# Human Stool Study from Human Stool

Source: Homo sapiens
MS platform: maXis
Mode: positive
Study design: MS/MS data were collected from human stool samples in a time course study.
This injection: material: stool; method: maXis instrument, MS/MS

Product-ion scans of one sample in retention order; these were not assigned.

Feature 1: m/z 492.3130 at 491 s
109.0984 = 1609, 123.1127 = 911, 145.1042 = 972, 160.0407 = 1671, 163.0707 = 938
163.1132 = 1247, 165.0915 = 10000, 173.1343 = 1078, 175.0719 = 1061, 175.1492 = 1406
178.0492 = 2167, 187.1418 = 972, 189.1331 = 1035, 196.0620 = 3352, 202.1666 = 1043
203.1067 = 1185, 205.1213 = 1326, 236.0948 = 981, 305.2466 = 2627, 306.2418 = 1317
472.3053 = 1238, 489.2836 = 1096

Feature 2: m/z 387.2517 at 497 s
105.0752 = 598, 111.0422 = 626, 130.0858 = 644, 133.0683 = 589, 135.0775 = 644
157.0901 = 653, 161.0591 = 607, 175.0721 = 653, 177.1031 = 635, 221.1110 = 589
224.1451 = 662, 227.1768 = 635, 255.2546 = 635, 278.9576 = 644, 328.2011 = 662
345.1709 = 754, 369.2310 = 1113, 370.2773 = 644, 376.1757 = 709, 385.2005 = 1159
385.2950 = 892, 387.2536 = 10000

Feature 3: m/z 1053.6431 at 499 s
155.0704 = 1570, 245.1522 = 521, 309.2581 = 2559, 310.2621 = 853, 337.2566 = 858
355.2653 = 2715, 356.2660 = 1172, 373.2751 = 2075, 374.2762 = 858, 492.3142 = 2939
493.3203 = 1287, 508.3047 = 517, 510.3230 = 1733, 511.3268 = 590, 526.3174 = 10000
527.3223 = 4043, 528.3300 = 895

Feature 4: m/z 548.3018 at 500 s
136.0429 = 445, 154.0492 = 524, 279.0370 = 485, 331.0685 = 872, 349.0804 = 578
411.0822 = 560, 456.0834 = 581, 482.0973 = 445, 492.0811 = 535, 510.0952 = 4128
511.0991 = 1302, 512.1070 = 538, 512.2838 = 567, 528.1047 = 1644, 529.1094 = 567
530.1182 = 452, 530.2924 = 1658, 531.2972 = 649, 532.3026 = 933, 546.1204 = 955
546.3571 = 481, 548.3003 = 10000

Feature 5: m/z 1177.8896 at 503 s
339.2699 = 550, 357.2816 = 10000, 358.2841 = 2169, 375.2917 = 1559, 785.5963 = 944
786.5986 = 444

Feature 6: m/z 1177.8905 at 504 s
339.2698 = 620, 357.2817 = 10000, 358.2843 = 2554, 375.2909 = 1423, 376.2947 = 444
785.5953 = 803, 786.6011 = 439

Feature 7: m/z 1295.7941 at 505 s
127.0402 = 402, 145.0501 = 2140, 163.0611 = 6108, 255.2118 = 517, 273.2224 = 1509
325.1141 = 2996, 357.2805 = 993, 399.3279 = 3577, 400.3307 = 1124, 417.3387 = 10000
418.3419 = 3035, 419.3455 = 453, 579.3923 = 1693, 580.3953 = 698

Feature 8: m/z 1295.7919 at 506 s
127.0396 = 468, 145.0501 = 2405, 155.0704 = 436, 163.0606 = 6079, 164.0645 = 418
255.2116 = 576, 273.2219 = 1689, 274.2278 = 502, 325.1146 = 2969, 357.2806 = 1344
399.3271 = 3345, 400.3301 = 1305, 417.3382 = 10000, 418.3413 = 2827, 419.3469 = 441
579.3913 = 1656, 580.3934 = 605

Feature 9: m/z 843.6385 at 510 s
173.1308 = 422, 339.2679 = 400, 357.2792 = 1394, 358.2863 = 757, 379.3015 = 717
397.3114 = 10000, 398.3139 = 3416, 399.3199 = 553, 415.3218 = 6709, 416.3263 = 1838
417.3271 = 430

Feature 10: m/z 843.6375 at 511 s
213.1645 = 520, 357.2802 = 1360, 358.2829 = 665, 379.3017 = 462, 397.3114 = 10000
398.3139 = 2871, 399.3151 = 570, 415.3230 = 5229, 416.3257 = 1761

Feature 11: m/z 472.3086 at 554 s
107.0850 = 499, 121.1001 = 464, 132.0481 = 459, 134.0611 = 1083, 135.0318 = 604
153.0423 = 724, 160.0406 = 2301, 161.0438 = 489, 165.0903 = 1567, 178.0505 = 3599
187.1520 = 469, 189.1669 = 584, 191.1752 = 609, 196.0617 = 10000, 197.0641 = 2241
201.1705 = 609, 205.1608 = 579, 354.2439 = 469, 372.2505 = 749, 373.2576 = 994
454.2923 = 1433, 472.3098 = 4802

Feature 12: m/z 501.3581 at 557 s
107.0839 = 933, 121.1046 = 933, 136.9463 = 1022, 161.1308 = 1122, 175.1006 = 946
180.0722 = 958, 191.1790 = 1627, 207.0456 = 920, 207.1360 = 1009, 235.1793 = 1097
244.9823 = 920, 259.1768 = 1022, 267.1648 = 1349, 280.2082 = 946, 317.3282 = 908
337.2732 = 1450, 346.2363 = 946, 380.1157 = 933, 401.2914 = 933, 460.2276 = 920
499.3747 = 5020, 501.3570 = 10000

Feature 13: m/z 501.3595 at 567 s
121.0708 = 393, 133.1000 = 555, 147.1230 = 695, 177.1252 = 619, 180.0673 = 642
213.1628 = 399, 237.1654 = 440, 277.1477 = 405, 294.2047 = 417, 309.1111 = 463
322.2512 = 521, 327.1940 = 399, 337.2752 = 405, 353.2476 = 411, 368.2126 = 451
387.2142 = 411, 419.2563 = 440, 469.3622 = 579, 483.3867 = 538, 497.9962 = 399
499.3756 = 2795, 501.3583 = 10000

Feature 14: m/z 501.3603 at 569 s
119.0866 = 503, 180.0660 = 492, 185.1291 = 394, 189.1235 = 366, 216.0767 = 366
223.2366 = 366, 224.0957 = 689, 240.1596 = 481, 268.0880 = 394, 300.1273 = 372
333.1825 = 437, 337.2794 = 410, 340.8985 = 426, 349.1803 = 388, 409.0386 = 383
472.5749 = 443, 474.3266 = 377, 485.3251 = 667, 498.3604 = 476, 499.3067 = 377
499.3784 = 2593, 501.3597 = 10000

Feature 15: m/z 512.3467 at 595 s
121.1040 = 2778, 135.1184 = 4885, 136.0418 = 4504, 147.1202 = 2590, 149.1350 = 4270
154.0525 = 3679, 159.1199 = 2234, 161.1362 = 2405, 163.1514 = 3110, 177.1302 = 3843
189.1671 = 3904, 191.1456 = 2100, 203.1832 = 2396, 218.0842 = 2827, 236.0957 = 6138
250.1109 = 2754, 323.2786 = 5518, 330.1744 = 2092, 341.2892 = 6670, 494.3358 = 9243
495.3391 = 3481, 512.3456 = 10000

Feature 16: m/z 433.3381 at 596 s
125.0979 = 1021, 136.0421 = 1204, 137.0613 = 750, 145.1032 = 980, 147.1187 = 1486
159.1193 = 776, 161.1366 = 975, 173.1358 = 1584, 177.0951 = 750, 197.1351 = 750
211.1566 = 1230, 241.2049 = 854, 251.1839 = 714, 253.1995 = 5161, 254.2030 = 854
269.1954 = 1074, 271.2095 = 10000, 271.2643 = 891, 272.2114 = 1918, 274.1478 = 750
287.2012 = 1110, 289.2202 = 1068

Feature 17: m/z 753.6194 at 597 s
135.1197 = 794, 149.1355 = 1440, 163.1518 = 1197, 169.1247 = 418, 177.1667 = 845
181.1254 = 670, 195.1418 = 967, 203.1844 = 530, 205.1621 = 504, 205.1994 = 448
209.1585 = 841, 223.1739 = 660, 235.1744 = 538, 245.2310 = 497, 249.1902 = 900
263.2067 = 823, 323.2811 = 1224, 324.2824 = 417, 341.2914 = 1737, 342.2942 = 592
359.3035 = 10000, 360.3058 = 3271

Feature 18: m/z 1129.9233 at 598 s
195.1415 = 457, 323.2795 = 442, 341.2916 = 1482, 359.3029 = 10000, 360.3055 = 2588

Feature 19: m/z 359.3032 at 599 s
95.0875 = 2842, 105.0715 = 1810, 107.0878 = 4834, 109.1027 = 4580, 119.0875 = 1866
121.1039 = 5283, 133.1032 = 2135, 135.1195 = 10000, 147.1198 = 3235, 149.1349 = 8091
151.1145 = 2053, 161.1352 = 2489, 163.1513 = 5635, 175.1514 = 1906, 177.1300 = 1970
177.1662 = 2496, 181.1250 = 1810, 189.1671 = 2803, 195.1412 = 3855, 249.1886 = 2395
263.2048 = 2510, 359.3015 = 4944

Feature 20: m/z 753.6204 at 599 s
135.1193 = 938, 149.1355 = 1447, 163.1513 = 1202, 177.1674 = 872, 181.1251 = 593
191.1830 = 475, 195.1418 = 1259, 203.1827 = 461, 205.1999 = 473, 209.1584 = 1033
217.1993 = 475, 235.1751 = 502, 237.1885 = 536, 245.2306 = 704, 249.1903 = 1035
263.2059 = 955, 323.2803 = 1337, 324.2815 = 460, 341.2908 = 2052, 342.2958 = 578
359.3028 = 10000, 360.3052 = 2891

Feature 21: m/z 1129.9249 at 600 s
149.1346 = 418, 323.2801 = 604, 341.2910 = 1533, 359.3029 = 10000, 360.3059 = 3030

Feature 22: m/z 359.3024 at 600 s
95.0870 = 3779, 107.0877 = 6553, 109.1032 = 4678, 119.0886 = 2213, 121.1035 = 6479
133.1034 = 3259, 135.1191 = 10000, 147.1198 = 2646, 149.1347 = 9233, 161.1352 = 2014
163.1138 = 1500, 163.1510 = 5273, 175.1506 = 1825, 177.1298 = 1787, 177.1668 = 2529
181.1261 = 1748, 189.1665 = 2510, 195.1410 = 3525, 209.1570 = 2107, 249.1907 = 2030
263.2042 = 1692, 359.3003 = 4138

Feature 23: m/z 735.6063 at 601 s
121.1033 = 1606, 135.1197 = 1248, 149.1360 = 2036, 163.1516 = 2156, 177.1676 = 2710
195.1408 = 2078, 196.1449 = 1140, 201.1681 = 895, 205.1660 = 919, 217.1941 = 1129
235.1691 = 1295, 241.1962 = 967, 245.2305 = 1541, 249.1889 = 1558, 263.2067 = 1320
323.2811 = 3093, 324.2829 = 1027, 341.2933 = 2925, 358.2060 = 3457, 359.3019 = 10000
360.3046 = 3206, 681.5859 = 1021

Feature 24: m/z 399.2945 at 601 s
95.0853 = 3154, 107.0871 = 5010, 109.1029 = 4729, 121.1035 = 5562, 133.1031 = 3035
135.1200 = 10000, 147.1195 = 2605, 149.1351 = 9365, 161.1355 = 3894, 163.1519 = 5562
175.1513 = 2688, 177.1665 = 4395, 181.1249 = 2098, 187.1526 = 2935, 195.1404 = 2600
217.1998 = 2450, 249.1888 = 3022, 323.2800 = 5723, 324.2818 = 2241, 341.2902 = 2917
359.3014 = 7432, 360.3037 = 2450

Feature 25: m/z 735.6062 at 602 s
121.1024 = 750, 133.1027 = 894, 135.1186 = 1906, 149.1345 = 1361, 163.1501 = 1176
177.1671 = 1254, 181.1296 = 883, 191.1827 = 1006, 209.1590 = 1094, 237.1848 = 806
245.2301 = 961, 249.1906 = 1104, 263.2020 = 1243, 301.1467 = 770, 323.2809 = 2593
341.2923 = 2111, 357.2897 = 719, 358.2057 = 1299, 359.2129 = 858, 359.3002 = 10000
360.3016 = 3179, 361.1418 = 832

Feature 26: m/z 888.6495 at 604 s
341.2905 = 654, 342.2924 = 410, 494.3341 = 2527, 495.3409 = 854, 512.3458 = 10000
513.3486 = 3113

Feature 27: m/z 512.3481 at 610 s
121.1028 = 1626, 135.1194 = 3357, 136.0416 = 2162, 147.1192 = 1458, 149.1351 = 3296
154.0527 = 2412, 159.1191 = 1223, 161.1347 = 1583, 163.1136 = 1244, 163.1508 = 2015
177.1307 = 3208, 191.1467 = 1581, 218.0850 = 1586, 236.0961 = 3606, 250.1125 = 1658
304.1590 = 1353, 323.2791 = 4373, 330.1760 = 1209, 341.2908 = 5449, 342.2934 = 1425
494.3365 = 10000, 495.3398 = 3721

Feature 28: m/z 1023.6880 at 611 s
323.2820 = 674, 341.2896 = 1875, 494.3366 = 10000, 495.3384 = 3018, 496.3439 = 690
512.3469 = 6348, 513.3506 = 2372, 514.3535 = 435

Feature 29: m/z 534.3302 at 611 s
125.1022 = 387, 134.0594 = 500, 163.1508 = 428, 176.0810 = 399, 194.0032 = 393
216.0830 = 464, 261.1195 = 417, 301.1481 = 511, 328.1017 = 393, 426.8696 = 410
433.0646 = 393, 452.6868 = 452, 489.3539 = 589, 495.3437 = 405, 498.3370 = 506
501.2895 = 405, 516.3201 = 904, 518.0772 = 417, 524.3201 = 440, 532.2744 = 399
532.3747 = 1071, 534.3286 = 10000

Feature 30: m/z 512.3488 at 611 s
121.1034 = 1536, 135.1195 = 2581, 136.0421 = 1797, 147.1201 = 1489, 149.1359 = 2827
154.0526 = 2118, 161.1349 = 1477, 163.1508 = 1960, 177.1312 = 3044, 189.1675 = 1489
191.1467 = 1245, 213.1673 = 1185, 218.0851 = 1493, 236.0965 = 3562, 250.1115 = 1526
304.1600 = 1444, 323.2799 = 3948, 330.1764 = 1259, 341.2909 = 4463, 342.2931 = 1384
494.3376 = 10000, 495.3403 = 2915

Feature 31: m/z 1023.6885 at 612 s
323.2796 = 966, 341.2905 = 2042, 342.2933 = 512, 494.3380 = 10000, 495.3397 = 3428
496.3436 = 850, 512.3483 = 7690, 513.3517 = 2781, 514.3531 = 464

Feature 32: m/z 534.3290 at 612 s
111.9382 = 347, 157.1098 = 563, 160.0410 = 460, 167.1116 = 351, 175.1488 = 728
177.1337 = 303, 178.0492 = 472, 211.1474 = 303, 275.1891 = 325, 357.2821 = 312
385.2696 = 303, 400.1512 = 325, 421.2737 = 481, 495.3244 = 356, 497.4481 = 416
513.2888 = 316, 516.3171 = 1500, 517.3273 = 303, 531.3803 = 525, 532.2913 = 386
532.3764 = 438, 534.3304 = 10000

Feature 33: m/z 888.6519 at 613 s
323.2807 = 540, 341.2902 = 2065, 342.2940 = 662, 494.3376 = 10000, 495.3407 = 3606
496.3434 = 775, 512.3477 = 3376, 513.3518 = 1230

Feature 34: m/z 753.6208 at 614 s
135.1189 = 1223, 149.1363 = 2020, 163.1511 = 1479, 177.1678 = 1562, 181.1272 = 1361
189.1678 = 1150, 195.1409 = 1997, 205.1621 = 962, 209.1556 = 1081, 217.1945 = 967
245.2331 = 912, 249.1902 = 1746, 259.2102 = 1104, 263.2049 = 1017, 339.2757 = 2959
340.2783 = 1370, 341.2905 = 2135, 357.2869 = 6577, 358.2891 = 2065, 359.3020 = 10000
360.3060 = 3325, 751.4921 = 962

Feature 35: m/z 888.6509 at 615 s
323.2794 = 964, 341.2903 = 1974, 342.2932 = 533, 494.3380 = 10000, 495.3413 = 4314
496.3419 = 726, 512.3480 = 3130, 513.3500 = 1250

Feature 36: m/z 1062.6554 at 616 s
121.0986 = 992, 144.1017 = 926, 155.0719 = 1085, 191.0963 = 2341, 213.1211 = 1164
391.2191 = 900, 447.7530 = 939, 494.3347 = 1879, 529.1676 = 900, 547.1343 = 1031
547.3582 = 1005, 549.3366 = 912, 549.3914 = 1323, 550.3062 = 1534, 550.3417 = 2010
551.3012 = 1217, 552.5673 = 939, 553.2968 = 3691, 554.2931 = 1111, 556.3190 = 2739
558.3086 = 900, 1062.6581 = 10000

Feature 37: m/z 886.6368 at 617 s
323.2802 = 957, 324.2838 = 495, 330.1732 = 421, 341.2894 = 1852, 342.2979 = 823
494.3362 = 10000, 495.3407 = 3088, 496.3484 = 471, 512.3469 = 2849, 513.3479 = 995

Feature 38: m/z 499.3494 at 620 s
135.0842 = 240, 157.1179 = 185, 166.0560 = 180, 177.0874 = 177, 187.0783 = 347
188.0771 = 209, 221.1085 = 172, 222.1620 = 170, 226.1230 = 170, 311.2113 = 182
317.2583 = 586, 318.2551 = 194, 329.1612 = 202, 335.2622 = 2539, 336.2674 = 442
467.3611 = 243, 480.3294 = 610, 481.3367 = 2191, 482.3396 = 544, 483.3306 = 272
496.3483 = 255, 499.3482 = 10000

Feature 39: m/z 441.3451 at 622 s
107.0874 = 1649, 140.0703 = 9810, 141.0743 = 2462, 149.1010 = 1670, 159.1158 = 2441
165.0945 = 10000, 166.0964 = 2356, 167.0138 = 1692, 170.9913 = 1948, 173.0257 = 1777
189.1271 = 1606, 210.1575 = 1799, 211.0316 = 1627, 211.0764 = 1649, 213.0421 = 1670
215.0565 = 2313, 262.2289 = 1627, 269.1137 = 2163, 271.0941 = 2998, 341.1856 = 1692
357.2385 = 3020, 423.3368 = 1735

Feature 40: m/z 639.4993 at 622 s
319.2228 = 539, 321.2140 = 2432, 322.2199 = 518, 323.2642 = 3115, 327.2338 = 641
336.1402 = 539, 337.1914 = 561, 337.2775 = 3789, 338.2817 = 512, 339.2263 = 10000
340.2269 = 2496, 341.2166 = 1564, 342.2093 = 690, 343.2247 = 884, 344.2364 = 550
357.2391 = 9565, 358.2401 = 2959, 358.2908 = 512, 375.2493 = 3450, 375.2988 = 598
376.2499 = 900, 639.4969 = 2842

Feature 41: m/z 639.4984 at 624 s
103.0390 = 715, 305.1916 = 693, 321.2155 = 3354, 322.2222 = 573, 323.2615 = 1819
327.2346 = 1528, 337.2108 = 955, 337.2809 = 2866, 338.1838 = 602, 338.2817 = 1692
339.2274 = 9546, 340.2294 = 1798, 341.2195 = 920, 343.2315 = 1826, 355.2260 = 1146
357.2383 = 10000, 357.3004 = 693, 358.2426 = 2456, 375.2468 = 4297, 376.2522 = 1479
561.4113 = 998, 639.4954 = 2257

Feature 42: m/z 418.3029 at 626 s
108.0456 = 626, 109.1009 = 583, 134.0254 = 498, 136.0423 = 3586, 137.0619 = 10000
138.0645 = 1644, 152.0366 = 985, 154.0520 = 1344, 163.0781 = 414, 165.0935 = 770
177.0931 = 1091, 178.0969 = 473, 180.0305 = 555, 203.1084 = 535, 207.1060 = 684
217.1261 = 750, 250.1103 = 505, 260.1306 = 407, 400.2918 = 775, 418.2994 = 1466

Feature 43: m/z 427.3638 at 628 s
119.0850 = 530, 123.1200 = 868, 137.1330 = 487, 151.0774 = 743, 163.0801 = 564
163.1482 = 429, 165.0932 = 10000, 166.0958 = 2001, 179.1086 = 564, 201.2455 = 497
205.1259 = 1417, 227.1879 = 492, 259.2112 = 569, 321.2183 = 622, 324.3316 = 434
339.2273 = 2571, 340.2302 = 559, 357.2358 = 1504

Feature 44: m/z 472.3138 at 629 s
121.1009 = 666, 132.0467 = 1083, 134.0638 = 677, 135.0642 = 736, 135.1152 = 574
149.0959 = 504, 153.0448 = 1483, 160.0422 = 2864, 161.0446 = 774, 165.0937 = 1472
178.0513 = 3975, 191.1136 = 601, 196.0631 = 10000, 197.0656 = 894, 203.1116 = 601
220.0632 = 1115, 238.0780 = 552, 354.2483 = 649, 372.2605 = 1077, 440.3419 = 498
454.2955 = 547, 472.3131 = 3059

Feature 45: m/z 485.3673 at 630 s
119.0875 = 458, 131.1007 = 472, 165.0919 = 472, 173.1126 = 472, 175.1460 = 492
192.1163 = 728, 217.0554 = 492, 227.1070 = 606, 235.1665 = 512, 250.0746 = 634
264.0501 = 492, 277.0193 = 479, 291.2789 = 485, 313.8639 = 512, 321.2126 = 694
321.2820 = 2460, 322.2885 = 707, 327.2411 = 492, 339.2207 = 485, 352.2243 = 613
388.2425 = 479, 485.3658 = 10000

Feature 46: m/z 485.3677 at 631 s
120.0940 = 285, 133.1044 = 273, 147.0897 = 313, 166.0489 = 409, 166.0899 = 265
168.1070 = 281, 196.7841 = 281, 205.1046 = 313, 225.1283 = 281, 227.1028 = 349
231.0603 = 313, 232.1070 = 321, 304.2751 = 297, 321.2817 = 2372, 322.2827 = 522
334.2071 = 353, 355.2152 = 421, 366.1324 = 253, 446.2089 = 341, 483.3120 = 433
483.3619 = 261, 485.3683 = 10000

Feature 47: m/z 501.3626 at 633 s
166.1000 = 607, 185.0331 = 643, 190.0965 = 726, 195.0312 = 616, 198.1163 = 652
231.0873 = 607, 233.1528 = 671, 247.2143 = 717, 256.2242 = 616, 261.1438 = 965
273.1650 = 616, 309.1870 = 662, 324.1236 = 643, 343.1568 = 854, 385.2289 = 864
400.1216 = 607, 434.1935 = 598, 458.3280 = 625, 482.3361 = 643, 498.3596 = 956
499.3520 = 1526, 501.3662 = 10000

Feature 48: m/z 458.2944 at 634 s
127.1074 = 896, 135.0796 = 726, 136.0890 = 818, 137.0968 = 1089, 145.0985 = 927
149.0983 = 927, 149.1414 = 703, 165.0931 = 10000, 166.0952 = 2517, 175.1522 = 765
191.1035 = 1174, 192.1905 = 649, 201.1683 = 934, 203.1113 = 988, 321.2168 = 865
339.2270 = 780, 345.2406 = 742, 357.2353 = 927, 426.3546 = 703, 444.3575 = 903
456.2906 = 687, 458.2927 = 4795

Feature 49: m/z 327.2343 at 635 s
114.0936 = 243, 118.9897 = 254, 133.0697 = 247, 149.0923 = 247, 149.1311 = 280
163.1092 = 299, 186.1594 = 243, 191.0924 = 243, 192.1849 = 232, 209.1062 = 254
210.0472 = 258, 219.1788 = 276, 228.0302 = 250, 241.2312 = 243, 245.0996 = 247
276.1328 = 306, 291.1834 = 303, 293.2868 = 273, 294.2169 = 448, 295.1382 = 235
325.2271 = 564, 327.2340 = 10000

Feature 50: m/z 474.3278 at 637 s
132.0469 = 767, 134.0616 = 1455, 153.0441 = 465, 160.0412 = 2637, 165.0948 = 550
178.0520 = 5229, 179.0561 = 582, 196.0630 = 10000, 197.0647 = 1436

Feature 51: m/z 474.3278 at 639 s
134.0615 = 950, 153.0452 = 474, 160.0416 = 3059, 161.0452 = 603, 178.0520 = 5918
179.0560 = 686, 196.0633 = 10000, 197.0668 = 874

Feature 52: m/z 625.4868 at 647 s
161.1389 = 500, 281.1292 = 513, 321.2436 = 2330, 322.2487 = 1434, 325.2111 = 555
327.2329 = 10000, 328.2374 = 2871, 329.2488 = 605, 393.9690 = 533, 540.0154 = 684
622.0328 = 4089, 623.0340 = 2275

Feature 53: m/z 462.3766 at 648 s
137.0986 = 792, 165.0929 = 10000, 166.0947 = 1331, 191.1118 = 443, 205.1245 = 1338
426.3569 = 722, 444.3637 = 826

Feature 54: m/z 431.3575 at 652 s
123.0797 = 515, 136.0409 = 1753, 141.1295 = 607, 151.0770 = 10000, 152.0806 = 1220
154.0521 = 777, 165.0923 = 607, 177.0922 = 436, 191.1061 = 1042, 205.1259 = 451
217.1233 = 575, 221.1201 = 752, 231.1405 = 505, 416.2876 = 425, 431.3578 = 528

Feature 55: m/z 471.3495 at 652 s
132.0462 = 1670, 134.0619 = 818, 135.0314 = 472, 153.0425 = 403, 154.0497 = 456
160.0412 = 2866, 161.0438 = 448, 177.1656 = 480, 178.0515 = 4363, 179.0517 = 484
196.0625 = 10000, 321.2823 = 492, 471.3511 = 5249

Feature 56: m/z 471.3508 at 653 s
132.0462 = 764, 134.0615 = 1505, 135.0327 = 624, 153.0455 = 693, 160.0414 = 3354
178.0525 = 7480, 196.0616 = 10000, 197.0593 = 425, 321.2748 = 1355, 322.2827 = 452
336.6521 = 414, 471.3488 = 6216

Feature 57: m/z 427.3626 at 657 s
98.9812 = 1205, 135.0848 = 1085, 135.1360 = 1071, 147.1189 = 977, 148.1156 = 1017
151.0775 = 10000, 151.1075 = 1017, 153.0033 = 964, 154.9940 = 950, 155.0707 = 1366
165.0939 = 5781, 165.1203 = 1272, 185.0462 = 1245, 189.1772 = 1366, 191.1068 = 1995
203.1109 = 964, 208.0753 = 1004, 217.1271 = 1432, 221.1228 = 1017, 229.1359 = 1165
255.2192 = 1366, 425.2199 = 1218

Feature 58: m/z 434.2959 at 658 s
105.0692 = 763, 109.1024 = 1511, 133.1026 = 692, 135.1182 = 606, 136.0412 = 6226
137.0423 = 753, 137.0611 = 701, 137.1352 = 839, 141.1299 = 2189, 147.1179 = 824
151.0766 = 10000, 152.0799 = 1488, 154.0515 = 2634, 155.0564 = 1014, 191.1121 = 1014
203.1147 = 654, 222.1238 = 606, 253.2506 = 1156, 299.2662 = 583, 416.2889 = 1260
418.3047 = 777, 431.3536 = 706

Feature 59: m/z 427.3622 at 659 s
109.1058 = 942, 135.1190 = 986, 137.0591 = 2406, 150.8764 = 1029, 151.0777 = 10000
158.0077 = 986, 163.0731 = 1000, 165.0930 = 3984, 177.0924 = 1116, 180.1120 = 1000
189.1260 = 1072, 205.1243 = 1841, 217.1197 = 942, 225.8138 = 1072, 244.2253 = 1058
267.0843 = 1044, 285.1495 = 956, 321.0450 = 1102, 361.2823 = 1290, 365.2527 = 1087
371.1572 = 956, 379.2079 = 942

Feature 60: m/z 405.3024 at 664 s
151.0772 = 10000, 152.0813 = 1245, 191.1099 = 1826, 387.2945 = 492

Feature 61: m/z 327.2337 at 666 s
109.1019 = 1003, 124.0855 = 1142, 124.1129 = 1034, 135.1219 = 1805, 136.0472 = 895
140.0068 = 1173, 142.0439 = 972, 146.0471 = 972, 151.1084 = 895, 179.8720 = 941
193.0523 = 1882, 245.9150 = 1404, 245.9743 = 972, 251.1262 = 1281, 257.1469 = 1003
263.2389 = 972, 265.1581 = 926, 283.9323 = 1111, 309.1230 = 1080, 325.2162 = 1945
325.2452 = 1019, 327.2338 = 10000

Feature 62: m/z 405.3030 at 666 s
150.0695 = 514, 151.0771 = 10000, 152.0798 = 1101, 177.0935 = 538, 191.1093 = 1528

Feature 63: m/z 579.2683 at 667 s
180.9988 = 813, 215.1826 = 791, 255.1077 = 780, 271.1539 = 802, 301.1488 = 890
313.2150 = 725, 334.3692 = 780, 339.2942 = 824, 384.7400 = 868, 448.0943 = 791
487.2732 = 1384, 489.2832 = 1066, 495.3184 = 736, 506.2208 = 1143, 520.2449 = 1340
535.2786 = 10000, 536.2797 = 4373, 536.3381 = 780, 537.2891 = 3911, 538.2898 = 967
577.3634 = 758, 579.2634 = 2615
